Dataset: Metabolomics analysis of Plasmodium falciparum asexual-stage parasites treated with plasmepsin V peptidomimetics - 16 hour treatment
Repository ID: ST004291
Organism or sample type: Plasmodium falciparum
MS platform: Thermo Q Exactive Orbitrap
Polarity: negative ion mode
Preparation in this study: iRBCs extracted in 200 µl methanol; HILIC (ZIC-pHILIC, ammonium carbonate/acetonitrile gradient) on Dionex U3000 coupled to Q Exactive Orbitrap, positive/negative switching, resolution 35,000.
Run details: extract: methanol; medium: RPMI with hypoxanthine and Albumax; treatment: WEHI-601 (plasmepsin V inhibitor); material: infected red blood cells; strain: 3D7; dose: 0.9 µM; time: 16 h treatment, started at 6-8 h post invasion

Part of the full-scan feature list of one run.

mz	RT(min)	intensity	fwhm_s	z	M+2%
550.659	15.98	8.7e4	9	-	-
310.794	15.98	7.5e4	11	-	-
387.117	15.98	6.8e4	10	-	-
355.014	15.98	6.4e4	14	-	-
446.724	16.00	2.9e5	16	-	-
474.753	16.00	1.3e5	19	-	-
646.640	16.00	9.3e4	30	-	-
586.637	16.00	9.1e4	8	-	-
713.476	16.00	8.8e4	34	-	-
208.893	16.00	8.5e4	11	-	-
758.539	16.00	7.1e4	4	-	-
311.169	16.00	6.7e4	15	-	-
707.569	16.00	5.8e4	9	-	-
364.781	16.02	3.2e5	15	-	-
374.793	16.02	3.2e5	21	-	-
317.058	16.02	2.5e5	12	-	-
544.700	16.02	1.5e5	16	-	-
434.794	16.02	1.3e5	21	-	-
154.934	16.02	1.2e5	13	-	-
290.849	16.02	1.1e5	11	-	-
158.026	16.02	1.0e5	11	-	-
384.771	16.02	8.8e4	16	-	-
856.507	16.02	8.3e4	16	-	-
261.138	16.02	8.2e4	12	-	-
317.147	16.02	7.9e4	9	-	-
822.525	16.02	7.6e4	9	-	-
196.950	16.02	6.5e4	8	-	-
720.572	16.02	6.3e4	10	-	-
236.880	16.03	2.3e5	19	-	-
620.616	16.03	1.9e5	17	-	-
213.908	16.03	1.2e5	11	-	-
96.963	16.03	1.2e5	12	-	-
538.669	16.03	1.2e5	11	-	-
290.803	16.03	1.1e5	13	-	-
366.779	16.03	1.0e5	10	-	-
930.449	16.03	8.6e4	10	-	-
506.746	16.03	6.6e4	11	-	-
890.497	16.03	6.2e4	7	-	-
549.306	16.03	6.0e4	9	-	-
682.620	16.03	5.3e4	8	-	-
174.947	16.03	5.3e4	12	-	-
254.846	16.05	3.4e5	11	-	-
580.680	16.05	3.0e5	12	1	-
542.724	16.05	2.8e5	10	-	-
466.812	16.05	2.5e5	8	-	-
618.637	16.05	2.3e5	13	-	-
656.592	16.05	1.9e5	12	1	68
98.974	16.05	1.3e5	13	-	-
370.834	16.05	1.2e5	9	-	-
160.972	16.05	1.2e5	11	-	-
174.918	16.05	1.1e5	14	-	-
792.527	16.05	1.1e5	9	-	-
116.943	16.05	1.1e5	12	-	-
484.703	16.05	8.9e4	12	-	-
718.611	16.05	8.3e4	7	-	-
551.666	16.05	8.1e4	8	-	-
966.415	16.05	7.8e4	11	-	-
996.416	16.05	6.8e4	11	-	-
346.770	16.05	6.5e4	9	-	-
894.470	16.05	6.3e4	8	-	-
688.593	16.05	6.3e4	9	-	-
668.621	16.05	5.6e4	7	-	-
667.623	16.05	5.2e4	8	-	-
599.658	16.05	5.2e4	9	-	-
504.768	16.06	3.0e5	8	-	-
178.916	16.06	2.9e5	13	-	-
482.703	16.06	2.6e5	13	-	-
292.923	16.06	2.6e5	10	-	-
234.899	16.06	2.5e5	11	-	-
136.924	16.06	2.4e5	16	-	-
428.856	16.06	2.0e5	9	-	-
678.658	16.06	1.6e5	8	-	-
640.702	16.06	1.5e5	8	-	-
756.565	16.06	1.2e5	9	-	-
794.518	16.06	9.8e4	11	-	-
832.480	16.06	9.7e4	10	-	-
602.745	16.06	8.5e4	8	-	-
116.968	16.06	8.1e4	4	-	-
968.408	16.06	8.0e4	11	-	-
157.942	16.06	7.8e4	9	-	-
638.609	16.06	7.5e4	7	-	-
160.923	16.06	7.2e4	15	-	-
276.988	16.06	7.0e4	10	-	-
131.046	16.06	6.8e4	8	-	-
464.725	16.06	6.2e4	5	-	-
735.588	16.06	5.6e4	11	-	-
570.647	16.06	5.4e4	8	-	-
426.737	16.06	5.4e4	7	-	-
928.459	16.06	5.4e4	6	-	-
508.726	16.08	2.3e5	20	-	-
754.572	16.08	1.6e5	8	-	-
333.060	16.08	1.5e5	11	-	-
716.614	16.08	1.4e5	10	-	-
334.838	16.08	1.3e5	18	-	-
830.483	16.08	1.1e5	12	-	-
332.879	16.08	7.1e4	6	-	-
152.927	16.08	7.0e4	17	-	-
504.691	16.08	6.9e4	11	-	-
706.578	16.08	6.4e4	7	-	-
155.066	16.08	6.3e4	11	-	-
